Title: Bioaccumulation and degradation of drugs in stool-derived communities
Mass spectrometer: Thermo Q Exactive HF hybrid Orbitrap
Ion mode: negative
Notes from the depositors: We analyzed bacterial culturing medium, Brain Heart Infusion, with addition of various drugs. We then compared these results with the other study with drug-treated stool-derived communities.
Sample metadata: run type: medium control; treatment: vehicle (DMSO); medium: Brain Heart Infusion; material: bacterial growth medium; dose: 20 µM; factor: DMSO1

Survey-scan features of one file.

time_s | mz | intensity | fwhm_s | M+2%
164 | 543.279 | 1.4e6 | 2 | -
164 | 371.121 | 5.5e5 | 3 | -
164 | 241.131 | 3.8e5 | 2 | -
164 | 478.191 | 3.2e5 | 2 | -
164 | 267.072 | 3.0e5 | 3 | -
164 | 476.215 | 2.8e5 | 2 | -
164 | 410.106 | 2.2e5 | 2 | -
164 | 566.751 | 1.8e5 | 2 | -
164 | 261.073 | 1.8e5 | 2 | -
164 | 355.163 | 1.6e5 | 2 | -
164 | 551.221 | 1.5e5 | 2 | -
164 | 91.049 | 1.4e5 | 2 | -
164 | 404.167 | 1.4e5 | 5 | -
164 | 167.044 | 1.4e5 | 2 | -
165 | 413.070 | 1.2e6 | 2 | -
165 | 308.125 | 7.7e5 | 3 | -
165 | 317.098 | 5.8e5 | 3 | -
165 | 374.119 | 3.8e5 | 2 | -
165 | 160.061 | 3.3e5 | 3 | -
165 | 216.099 | 3.2e5 | 4 | -
165 | 359.194 | 3.1e5 | 10 | -
165 | 541.263 | 2.6e5 | 2 | -
165 | 314.136 | 2.2e5 | 3 | -
165 | 296.102 | 2.2e5 | 2 | -
165 | 323.121 | 1.9e5 | 2 | -
165 | 386.059 | 1.5e5 | 2 | -
165 | 405.199 | 1.5e5 | 3 | -
165 | 233.155 | 1.5e5 | 8 | -
165 | 252.019 | 1.5e5 | 6 | -
165 | 706.315 | 1.4e5 | 2 | -
165 | 262.086 | 1.3e5 | 3 | -
165 | 210.088 | 1.1e6 | 3 | -
165 | 341.109 | 5.4e5 | 2 | -
165 | 560.258 | 5.0e5 | 3 | -
165 | 357.251 | 4.5e5 | 3 | -
165 | 361.173 | 2.7e5 | 7 | -
165 | 324.120 | 2.7e5 | 2 | -
165 | 657.322 | 2.5e5 | 2 | -
165 | 377.086 | 1.9e5 | 2 | -
165 | 261.099 | 1.8e5 | 2 | -
165 | 343.126 | 1.7e5 | 2 | -
165 | 422.070 | 1.4e5 | 2 | -
166 | 209.066 | 1.3e6 | 3 | -
166 | 685.319 | 1.0e6 | 2 | -
166 | 746.357 | 7.2e5 | 2 | -
166 | 506.273 | 3.6e5 | 2 | -
166 | 444.210 | 3.4e5 | 4 | -
166 | 716.348 | 2.6e5 | 3 | -
166 | 420.235 | 2.5e5 | 3 | -
166 | 343.235 | 2.4e5 | 2 | -
166 | 632.205 | 1.9e5 | 2 | -
166 | 583.201 | 1.6e5 | 2 | -
166 | 284.137 | 1.2e6 | 2 | -
166 | 191.065 | 1.0e6 | 2 | -
166 | 166.034 | 6.3e5 | 2 | -
166 | 191.011 | 5.9e5 | 3 | -
166 | 270.121 | 5.1e5 | 2 | -
166 | 251.079 | 4.6e5 | 2 | -
166 | 430.194 | 4.1e5 | 6 | -
166 | 473.153 | 2.9e5 | 2 | -
166 | 645.311 | 2.5e5 | 3 | -
166 | 307.115 | 2.5e5 | 3 | -
166 | 452.179 | 2.2e5 | 3 | -
166 | 506.154 | 1.9e5 | 2 | -
166 | 325.017 | 1.9e5 | 2 | -
166 | 355.235 | 1.8e5 | 3 | -
166 | 366.216 | 1.7e5 | 2 | -
166 | 476.236 | 1.6e5 | 4 | -
167 | 224.023 | 7.7e5 | 2 | -
167 | 407.168 | 4.6e5 | 7 | -
167 | 500.237 | 3.7e5 | 3 | -
167 | 385.257 | 2.9e5 | 2 | -
167 | 224.077 | 2.6e5 | 3 | -
167 | 216.110 | 2.2e5 | 2 | -
167 | 213.088 | 1.6e5 | 5 | -
167 | 229.083 | 1.2e6 | 3 | -
167 | 428.215 | 6.1e5 | 3 | -
167 | 320.173 | 6.0e5 | 3 | -
167 | 338.184 | 4.5e5 | 3 | -
167 | 263.071 | 4.3e5 | 3 | -
167 | 572.115 | 3.9e5 | 3 | -
167 | 691.236 | 3.9e5 | 2 | -
167 | 134.046 | 3.8e5 | 9 | -
167 | 517.214 | 1.3e6 | 2 | -
167 | 504.148 | 1.2e6 | 3 | -
167 | 318.131 | 9.5e5 | 2 | -
167 | 387.189 | 9.4e5 | 3 | -
167 | 188.104 | 7.4e5 | 2 | -
167 | 513.232 | 3.9e5 | 3 | -
167 | 287.136 | 3.8e5 | 3 | -
167 | 327.168 | 2.8e5 | 2 | -
167 | 191.036 | 2.5e5 | 2 | -
167 | 444.174 | 2.4e5 | 2 | -
167 | 101.071 | 2.2e5 | 2 | -
167 | 421.246 | 1.9e5 | 2 | -
167 | 272.125 | 1.8e5 | 2 | -
167 | 339.087 | 1.8e5 | 2 | -
167 | 278.088 | 1.6e5 | 2 | -
167 | 446.190 | 1.4e5 | 9 | -
167 | 303.120 | 1.4e5 | 4 | -
